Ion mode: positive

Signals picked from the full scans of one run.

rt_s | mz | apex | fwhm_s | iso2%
903 | 598.461 | 4.1e1 | 7 | -
903 | 510.495 | 3.0e1 | 8 | -
903 | 687.139 | 2.9e1 | 7 | -
903 | 650.655 | 2.8e1 | 7 | -
903 | 664.679 | 2.7e1 | 3 | -
903 | 506.470 | 2.7e1 | 8 | -
903 | 530.351 | 2.4e1 | 4 | -
904 | 713.481 | 7.3e1 | 8 | -
904 | 559.385 | 2.8e1 | 4 | -
904 | 767.445 | 2.8e1 | 5 | -
904 | 568.576 | 2.7e1 | 6 | -
904 | 616.582 | 2.5e1 | 4 | -
904 | 709.126 | 2.3e1 | 2 | -
904 | 730.520 | 5.4e1 | 4 | -
904 | 551.426 | 4.7e1 | 5 | -
904 | 265.252 | 2.6e1 | 5 | -
904 | 311.258 | 2.2e1 | 5 | -
905 | 385.202 | 3.7e1 | 6 | -
905 | 552.548 | 3.5e1 | 4 | -
905 | 582.235 | 3.4e1 | 11 | -
905 | 562.543 | 2.8e1 | 4 | -
905 | 773.513 | 2.6e1 | 8 | -
905 | 315.284 | 2.3e1 | 8 | -
905 | 580.209 | 4.7e1 | 28 | -
905 | 538.526 | 4.0e1 | 6 | -
905 | 667.368 | 2.6e1 | 4 | -
905 | 582.595 | 2.5e1 | 7 | -
905 | 540.193 | 2.2e1 | 3 | -
906 | 543.197 | 7.9e1 | 4 | -
906 | 991.546 | 7.3e1 | 17 | -
906 | 646.617 | 2.7e1 | 4 | -
906 | 658.632 | 2.4e1 | 12 | -
906 | 970.595 | 4.2e1 | 3 | -
906 | 138.978 | 3.5e1 | 11 | -
906 | 634.620 | 3.5e1 | 6 | -
906 | 632.606 | 3.3e1 | 12 | -
906 | 494.465 | 3.3e1 | 9 | -
906 | 538.209 | 2.5e1 | 6 | -
907 | 534.502 | 3.8e1 | 10 | -
907 | 1013.529 | 3.3e1 | 20 | -
